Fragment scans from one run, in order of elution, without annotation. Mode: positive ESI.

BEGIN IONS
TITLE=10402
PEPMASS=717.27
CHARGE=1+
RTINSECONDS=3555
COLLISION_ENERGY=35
388.40 1
415.18 2
494.19 1
505.29 1
517.44 2
529.32 1
553.30 5
555.37 7
613.40 99
614.57 1
629.17 2
657.33 100
658.46 4
662.06 2
668.58 2
672.76 3
673.45 20
698.93 3
END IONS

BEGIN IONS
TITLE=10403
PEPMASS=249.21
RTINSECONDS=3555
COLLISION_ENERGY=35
98.87 2
100.79 5
114.94 37
116.90 11
132.81 2
173.01 100
174.93 11
177.07 2
189.04 7
190.99 3
193.13 3
202.99 6
203.89 2
204.93 5
206.96 4
213.06 1
221.17 5
231.08 30
END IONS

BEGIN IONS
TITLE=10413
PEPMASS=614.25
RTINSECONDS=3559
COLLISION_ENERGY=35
178.99 17
347.27 12
428.29 25
434.25 14
441.54 16
492.18 26
503.46 28
530.31 36
534.78 14
541.13 18
550.15 14
567.91 15
569.72 36
572.56 15
578.21 18
592.80 19
595.23 27
596.43 100
END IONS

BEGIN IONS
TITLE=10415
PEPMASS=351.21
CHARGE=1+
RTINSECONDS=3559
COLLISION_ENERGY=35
235.14 25
237.26 4
242.92 2
250.74 2
253.12 9
257.16 2
263.11 2
277.26 3
281.19 25
291.10 5
293.23 14
295.24 3
305.10 5
307.06 3
310.00 2
315.21 5
333.19 100
341.97 2
END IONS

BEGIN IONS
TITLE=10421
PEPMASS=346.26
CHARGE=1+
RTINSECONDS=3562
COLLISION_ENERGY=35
154.97 14
172.86 41
195.05 15
209.24 3
212.86 100
255.91 5
275.12 52
279.16 4
283.09 9
293.06 76
297.15 9
298.18 5
300.18 5
310.87 61
327.12 5
328.22 44
329.06 19
331.92 9
END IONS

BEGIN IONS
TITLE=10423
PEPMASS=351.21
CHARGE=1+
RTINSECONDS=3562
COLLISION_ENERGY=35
195.12 3
207.28 2
209.18 3
225.14 3
229.24 3
235.13 20
237.06 4
277.19 2
281.16 35
289.25 3
291.16 2
293.31 8
305.23 3
307.31 4
315.29 7
323.15 3
333.21 100
342.37 2
END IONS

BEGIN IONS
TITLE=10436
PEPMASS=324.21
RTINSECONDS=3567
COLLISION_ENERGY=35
212.11 3
268.16 100
306.17 2
END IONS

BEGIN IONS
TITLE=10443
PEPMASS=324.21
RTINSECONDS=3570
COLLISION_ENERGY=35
212.10 3
268.16 100
306.23 2
END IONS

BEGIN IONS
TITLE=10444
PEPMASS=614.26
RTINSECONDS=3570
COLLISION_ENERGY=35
220.90 21
240.21 21
266.16 39
306.35 20
344.47 22
419.47 29
422.35 22
425.25 21
441.70 21
498.45 59
499.31 45
525.43 53
533.41 70
539.25 20
547.10 43
594.94 52
595.64 73
596.37 100
END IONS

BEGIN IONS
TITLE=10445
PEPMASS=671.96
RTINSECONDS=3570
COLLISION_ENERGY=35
212.21 24
321.32 21
333.40 35
372.80 20
389.20 34
413.11 22
416.87 40
497.80 31
512.94 25
571.38 30
595.21 24
625.77 34
627.18 51
635.21 21
637.19 21
639.16 21
653.54 100
657.90 24
END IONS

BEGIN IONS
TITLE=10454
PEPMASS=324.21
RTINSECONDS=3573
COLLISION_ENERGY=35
212.06 4
268.14 100
306.19 2
END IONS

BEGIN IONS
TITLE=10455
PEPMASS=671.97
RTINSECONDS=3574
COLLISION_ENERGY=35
229.16 47
383.38 50
413.23 40
424.56 41
436.89 29
486.06 28
497.63 39
527.54 52
528.23 48
551.44 29
557.72 38
582.91 38
597.32 31
611.35 30
636.27 28
643.71 41
653.37 100
654.18 32
END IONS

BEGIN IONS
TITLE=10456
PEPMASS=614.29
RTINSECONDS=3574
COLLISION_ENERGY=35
237.26 20
383.31 34
433.83 27
447.32 37
459.97 21
468.18 25
498.36 33
553.75 21
555.70 50
567.96 51
569.43 39
570.41 41
576.40 44
584.47 23
585.99 33
591.53 43
596.12 100
597.14 68
END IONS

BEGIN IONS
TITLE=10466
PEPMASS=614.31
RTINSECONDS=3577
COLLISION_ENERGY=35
199.08 25
323.33 58
342.26 30
348.22 42
450.16 33
489.83 58
524.00 26
532.01 31
536.41 23
555.91 52
570.07 41
570.84 58
572.91 53
578.01 47
585.79 52
595.54 42
596.36 100
603.00 57
END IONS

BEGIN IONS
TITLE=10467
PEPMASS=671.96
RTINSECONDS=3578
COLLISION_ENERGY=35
265.00 20
271.24 18
419.03 19
438.23 22
477.28 22
479.15 40
500.41 19
525.48 19
555.28 21
623.08 43
626.14 45
627.40 49
633.80 50
638.33 45
645.11 55
653.03 100
654.60 42
659.99 70
END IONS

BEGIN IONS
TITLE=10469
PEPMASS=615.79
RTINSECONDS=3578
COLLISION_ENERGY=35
223.04 20
295.33 21
325.13 21
386.92 27
469.46 25
499.75 48
512.25 20
522.60 31
541.31 62
571.47 38
577.40 28
579.42 31
583.24 42
587.86 29
597.19 100
598.12 74
606.13 25
615.61 34
END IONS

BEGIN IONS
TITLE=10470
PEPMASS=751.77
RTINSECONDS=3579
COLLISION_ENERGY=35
246.35 15
489.19 18
547.41 14
559.04 99
563.14 11
575.10 11
594.22 13
624.54 26
690.07 22
701.16 15
719.27 14
723.45 14
730.98 11
733.55 100
737.71 37
738.96 42
743.95 18
747.52 16
END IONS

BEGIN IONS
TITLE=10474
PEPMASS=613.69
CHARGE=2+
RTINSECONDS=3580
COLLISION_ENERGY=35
309.35 79
341.46 61
351.20 70
370.39 48
397.24 48
409.24 73
442.56 52
503.12 67
524.37 49
539.22 79
544.45 58
569.69 45
578.44 45
586.48 73
591.23 49
595.63 100
604.68 69
762.63 63
END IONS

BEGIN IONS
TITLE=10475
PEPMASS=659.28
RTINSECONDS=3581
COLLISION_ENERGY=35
239.19 68
283.20 54
362.46 53
391.29 51
393.35 88
411.05 48
437.05 47
455.32 39
497.19 46
515.39 100
555.56 43
560.21 57
572.81 41
599.16 75
614.87 81
640.72 51
641.54 59
650.32 59
END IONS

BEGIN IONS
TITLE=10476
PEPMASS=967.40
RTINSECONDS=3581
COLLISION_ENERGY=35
360.74 16
658.90 65
664.64 100
785.98 79
832.98 43
835.20 40
836.65 46
916.93 99
922.52 58
949.29 78
END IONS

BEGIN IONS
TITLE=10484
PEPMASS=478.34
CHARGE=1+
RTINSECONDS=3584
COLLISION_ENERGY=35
206.06 4
224.16 7
280.33 4
298.34 6
316.27 100
340.35 2
358.36 4
382.26 1
424.33 2
442.39 6
460.30 15
END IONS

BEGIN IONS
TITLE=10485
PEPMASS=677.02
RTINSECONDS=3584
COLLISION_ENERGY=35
299.06 37
321.38 43
329.18 25
345.37 33
429.30 37
441.43 35
509.21 25
562.21 28
586.20 71
599.16 25
617.46 43
628.96 29
633.20 27
633.99 57
641.05 31
653.72 47
658.07 61
659.48 100
END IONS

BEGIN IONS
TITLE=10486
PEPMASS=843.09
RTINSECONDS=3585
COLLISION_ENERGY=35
315.91 44
395.86 36
425.41 29
496.28 43
617.06 54
692.11 60
738.58 20
744.78 28
746.56 41
780.97 17
789.32 38
799.18 94
806.95 95
816.72 38
822.12 36
823.91 100
825.62 43
834.20 71
END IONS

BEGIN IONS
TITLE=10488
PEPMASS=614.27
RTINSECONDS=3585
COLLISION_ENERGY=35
295.13 27
327.71 11
362.14 13
373.64 13
381.15 13
417.47 13
437.44 13
457.87 11
469.78 17
528.08 34
531.73 15
563.76 16
567.68 25
581.97 13
592.90 18
596.00 100
596.69 11
597.46 28
END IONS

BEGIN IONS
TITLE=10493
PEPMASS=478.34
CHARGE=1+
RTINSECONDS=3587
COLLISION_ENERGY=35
206.06 3
224.14 7
280.29 4
298.38 6
316.31 100
340.23 2
358.41 6
424.47 2
442.34 5
460.39 10
END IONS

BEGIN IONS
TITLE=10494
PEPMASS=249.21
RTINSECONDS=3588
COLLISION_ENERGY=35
96.89 2
100.87 6
114.78 34
116.97 13
133.03 3
161.02 2
172.98 100
174.94 10
179.08 2
185.18 2
189.10 3
190.96 3
203.11 7
205.16 3
207.04 4
208.05 3
221.15 7
231.07 28
END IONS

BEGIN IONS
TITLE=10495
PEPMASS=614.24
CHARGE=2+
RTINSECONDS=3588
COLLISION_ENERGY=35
226.18 24
365.10 32
394.11 28
399.08 30
434.31 25
450.53 24
510.54 37
518.00 44
523.92 41
525.47 35
531.96 60
537.09 37
568.41 31
573.08 24
593.76 58
595.44 100
596.42 45
761.75 27
END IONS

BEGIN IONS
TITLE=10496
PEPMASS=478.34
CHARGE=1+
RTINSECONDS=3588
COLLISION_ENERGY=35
188.14 2
206.13 5
224.04 8
225.13 3
280.24 5
281.34 4
298.31 5
299.31 6
316.26 100
317.25 87
340.26 3
358.27 6
359.37 5
425.38 2
442.36 5
443.46 5
460.34 12
461.31 15
END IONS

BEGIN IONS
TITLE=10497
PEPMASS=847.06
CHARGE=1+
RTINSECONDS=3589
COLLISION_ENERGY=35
479.22 47
527.34 62
613.62 41
637.34 11
640.19 14
654.68 11
664.18 10
688.21 84
746.02 30
750.51 48
773.51 11
787.77 9
792.89 96
793.56 16
802.20 17
817.42 100
820.30 20
827.92 36
END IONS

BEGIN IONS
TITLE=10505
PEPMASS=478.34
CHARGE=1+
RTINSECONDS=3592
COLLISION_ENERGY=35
206.12 4
224.05 8
280.34 5
298.25 6
316.25 100
340.37 2
358.29 7
382.35 1
424.41 3
442.38 7
460.43 14
END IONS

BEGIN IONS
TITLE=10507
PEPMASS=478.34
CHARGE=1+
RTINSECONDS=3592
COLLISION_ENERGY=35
206.23 5
224.21 14
225.13 4
280.44 4
281.38 3
298.25 4
299.35 6
316.23 87
317.29 100
340.35 3
358.31 6
359.28 8
421.36 2
425.45 5
442.33 3
443.38 6
460.32 11
461.34 16
END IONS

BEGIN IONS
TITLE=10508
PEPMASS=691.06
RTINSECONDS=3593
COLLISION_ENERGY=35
251.31 14
281.67 12
343.66 32
383.04 48
425.31 15
464.13 15
526.42 13
545.32 34
558.85 24
562.42 23
565.71 23
630.67 22
647.48 21
659.75 38
667.06 14
672.91 100
673.75 24
681.91 41
END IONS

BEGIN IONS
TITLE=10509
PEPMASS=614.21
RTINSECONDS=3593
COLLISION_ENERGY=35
339.13 13
369.19 19
408.39 14
420.29 16
458.23 14
483.00 13
500.05 33
541.05 25
542.26 27
556.59 14
570.89 23
576.44 14
581.20 18
591.57 25
595.39 37
596.03 100
603.19 21
605.91 22
END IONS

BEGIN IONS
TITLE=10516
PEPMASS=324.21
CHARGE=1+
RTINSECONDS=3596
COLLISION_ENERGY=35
212.13 4
268.24 100
306.19 3
END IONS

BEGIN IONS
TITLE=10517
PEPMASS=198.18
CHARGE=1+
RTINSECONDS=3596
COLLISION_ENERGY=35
68.92 55
80.94 78
82.96 100
86.03 24
92.99 50
94.91 49
96.97 97
99.96 36
106.96 66
110.99 32
114.04 34
120.98 72
125.03 28
127.98 26
137.98 22
151.95 33
156.07 28
180.05 61
END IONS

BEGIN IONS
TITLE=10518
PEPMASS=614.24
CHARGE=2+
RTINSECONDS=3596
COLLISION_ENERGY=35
427.27 22
478.03 17
490.14 32
524.46 20
526.79 17
535.79 25
539.25 20
551.48 29
567.00 41
568.48 23
569.95 31
570.72 22
578.01 44
594.58 27
595.51 42
596.47 100
606.94 18
735.56 31
END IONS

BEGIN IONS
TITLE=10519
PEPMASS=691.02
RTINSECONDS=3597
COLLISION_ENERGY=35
251.06 28
358.50 15
383.37 55
451.42 21
498.35 15
510.09 78
545.38 34
553.87 41
567.39 25
631.31 26
640.98 21
644.99 22
645.71 20
655.79 22
659.44 24
672.72 100
673.33 33
681.73 25
END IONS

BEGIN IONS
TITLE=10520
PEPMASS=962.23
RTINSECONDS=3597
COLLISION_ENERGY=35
493.39 53
597.74 26
695.56 36
907.81 16
912.54 28
917.06 59
917.72 30
918.89 27
920.68 33
944.57 100
END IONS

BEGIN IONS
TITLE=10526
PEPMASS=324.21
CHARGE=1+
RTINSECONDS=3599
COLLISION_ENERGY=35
212.12 3
268.14 100
306.07 3
END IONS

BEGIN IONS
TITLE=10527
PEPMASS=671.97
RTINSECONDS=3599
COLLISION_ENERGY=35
211.08 31
391.37 28
397.34 25
405.75 32
498.23 23
500.30 38
571.72 36
581.18 26
595.25 29
597.17 27
610.43 49
611.92 39
625.33 100
630.93 23
635.56 32
640.49 34
653.79 50
654.63 37
END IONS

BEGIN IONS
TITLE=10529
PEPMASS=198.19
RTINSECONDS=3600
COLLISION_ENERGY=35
66.84 18
68.96 36
71.87 20
80.87 40
82.87 100
92.91 36
94.98 43
96.97 84
99.99 25
106.86 67
110.98 33
114.00 23
120.92 37
125.04 19
128.02 23
152.09 17
156.14 18
180.04 58
END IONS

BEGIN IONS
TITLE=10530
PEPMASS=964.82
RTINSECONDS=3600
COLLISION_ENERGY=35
544.37 100
734.18 100
871.93 68
892.57 97
902.31 62
946.96 70
END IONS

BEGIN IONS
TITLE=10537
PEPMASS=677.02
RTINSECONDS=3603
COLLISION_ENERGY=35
206.55 22
403.45 37
469.06 24
471.27 39
481.15 21
509.28 43
523.24 26
563.32 27
587.29 31
614.63 32
616.77 29
631.35 27
632.39 45
641.33 37
645.74 40
648.16 25
658.54 100
659.51 39
END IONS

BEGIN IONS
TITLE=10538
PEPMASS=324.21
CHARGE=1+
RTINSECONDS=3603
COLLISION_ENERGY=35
212.07 3
268.12 100
306.07 3
END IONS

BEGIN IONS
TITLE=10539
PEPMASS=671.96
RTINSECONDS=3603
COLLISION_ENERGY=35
340.10 29
377.00 33
394.24 47
409.19 37
479.05 39
481.47 36
519.62 48
561.28 44
575.19 50
590.95 100
609.56 36
615.53 47
621.63 77
625.57 51
642.30 43
653.36 70
654.10 32
655.61 30
END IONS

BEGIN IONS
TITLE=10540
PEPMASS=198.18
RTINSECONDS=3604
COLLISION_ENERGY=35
68.89 45
78.91 28
80.91 44
82.87 89
92.93 58
94.96 60
96.94 100
99.93 42
107.03 51
110.99 36
114.00 42
120.92 54
125.02 20
128.02 28
152.00 19
156.00 18
163.05 24
180.06 87
END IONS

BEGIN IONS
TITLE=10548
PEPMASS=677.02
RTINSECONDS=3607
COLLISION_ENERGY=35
344.15 38
345.22 35
375.92 40
379.33 40
462.96 24
485.14 38
502.24 34
514.36 45
555.23 34
582.03 24
586.26 26
596.48 100
614.67 40
633.36 29
639.58 30
646.87 62
658.53 42
659.52 63
END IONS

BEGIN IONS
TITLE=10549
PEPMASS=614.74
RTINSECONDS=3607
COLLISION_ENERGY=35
267.13 22
268.13 23
354.26 17
372.25 25
407.56 19
425.55 17
434.32 17
495.09 30
524.25 21
529.45 20
532.78 15
536.98 19
566.19 15
576.04 25
578.91 28
591.48 17
596.59 100
597.42 17
END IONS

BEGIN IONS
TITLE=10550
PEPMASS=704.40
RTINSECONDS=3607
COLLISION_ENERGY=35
502.31 1
514.12 4
532.35 1
573.32 2
591.31 3
615.33 2
642.34 2
651.27 3
659.27 4
668.36 50
669.16 3
672.30 1
676.37 9
686.31 100
END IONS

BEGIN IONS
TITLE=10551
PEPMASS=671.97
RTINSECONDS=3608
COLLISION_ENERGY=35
212.93 20
307.05 15
396.20 16
412.36 17
446.22 20
509.14 17
511.31 28
550.62 17
551.48 18
555.02 20
567.15 21
617.78 16
626.12 24
629.04 20
638.65 20
643.22 22
653.35 100
654.17 64
END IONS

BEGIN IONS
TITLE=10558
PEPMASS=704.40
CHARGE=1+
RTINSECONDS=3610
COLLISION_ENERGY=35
514.30 3
532.40 1
573.25 1
585.37 1
591.36 5
615.21 2
641.35 1
642.39 3
650.53 1
651.27 1
658.30 1
659.34 3
668.33 47
669.37 2
676.29 8
686.34 100
END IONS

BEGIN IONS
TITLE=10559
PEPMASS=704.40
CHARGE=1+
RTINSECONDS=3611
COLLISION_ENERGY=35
502.32 1
514.21 1
532.29 1
573.16 1
585.34 1
591.29 3
592.33 1
615.31 1
642.38 3
651.25 1
659.35 3
660.42 2
668.38 41
669.36 20
676.37 6
677.45 3
686.37 100
687.39 41
END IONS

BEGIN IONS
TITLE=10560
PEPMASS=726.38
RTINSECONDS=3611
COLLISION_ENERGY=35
597.49 2
613.26 1
620.34 4
621.24 1
638.53 8
639.51 2
654.51 13
655.60 3
664.50 13
665.53 4
680.57 2
682.43 100
683.42 21
690.35 1
698.48 33
699.56 5
708.49 54
709.52 11
END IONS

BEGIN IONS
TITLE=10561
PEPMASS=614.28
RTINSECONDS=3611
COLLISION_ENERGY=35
239.11 7
419.29 10
421.54 8
438.46 7
453.86 12
463.32 9
471.97 9
498.65 10
518.20 25
560.37 8
567.16 10
570.34 12
578.40 30
579.22 16
592.38 24
593.85 15
596.24 100
597.31 25
END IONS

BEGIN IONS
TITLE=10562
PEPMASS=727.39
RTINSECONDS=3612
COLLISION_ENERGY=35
613.38 1
620.40 4
621.45 2
638.43 9
639.46 5
654.48 11
655.54 5
664.52 13
665.44 6
682.45 100
683.46 42
684.49 4
690.64 2
698.53 30
699.52 13
708.49 51
709.47 23
710.44 2
END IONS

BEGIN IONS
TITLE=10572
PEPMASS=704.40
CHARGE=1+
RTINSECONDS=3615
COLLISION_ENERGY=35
502.23 2
514.15 2
532.42 1
573.36 2
585.43 1
591.32 3
615.32 1
641.19 1
642.47 3
651.47 1
658.28 1
659.32 3
668.30 49
669.37 2
676.35 7
686.32 100
END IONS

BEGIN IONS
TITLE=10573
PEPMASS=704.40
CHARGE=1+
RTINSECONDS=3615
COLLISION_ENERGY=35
514.20 1
532.17 1
573.24 1
591.33 4
592.40 1
615.52 1
642.34 3
643.51 1
651.27 1
658.33 1
659.26 3
660.35 2
668.34 39
669.39 17
676.38 8
677.46 3
686.34 100
687.36 40
END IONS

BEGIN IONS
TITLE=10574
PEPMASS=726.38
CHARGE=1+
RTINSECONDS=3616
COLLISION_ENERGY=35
610.48 1
613.33 1
620.41 3
636.32 1
638.42 9
639.57 2
654.40 11
655.59 1
664.47 12
665.51 3
680.53 1
682.44 100
683.43 14
690.51 1
698.43 28
699.54 5
708.43 50
709.42 7
END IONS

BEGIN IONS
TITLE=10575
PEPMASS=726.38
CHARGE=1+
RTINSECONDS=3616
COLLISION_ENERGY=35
597.44 2
610.48 2
620.52 2
637.86 2
638.50 9
639.49 3
654.44 11
655.43 4
664.47 13
665.45 5
682.45 100
683.49 37
684.57 4
698.48 28
699.50 13
708.45 50
709.49 19
710.56 2
END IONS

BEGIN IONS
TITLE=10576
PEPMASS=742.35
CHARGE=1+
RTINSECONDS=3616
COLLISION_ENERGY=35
595.39 1
623.44 1
636.38 3
654.47 4
670.44 9
680.42 15
681.50 2
698.38 100
699.37 11
706.44 1
714.46 33
715.57 5
724.38 44
725.39 6
END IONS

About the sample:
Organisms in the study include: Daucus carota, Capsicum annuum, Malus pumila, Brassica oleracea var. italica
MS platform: LTQ-FT (Thermo Fisher Scientific)
Run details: organism: Citrus unshiu; tissue: peeled fruit; isolate: KDRI2022_SE62_KP010
Data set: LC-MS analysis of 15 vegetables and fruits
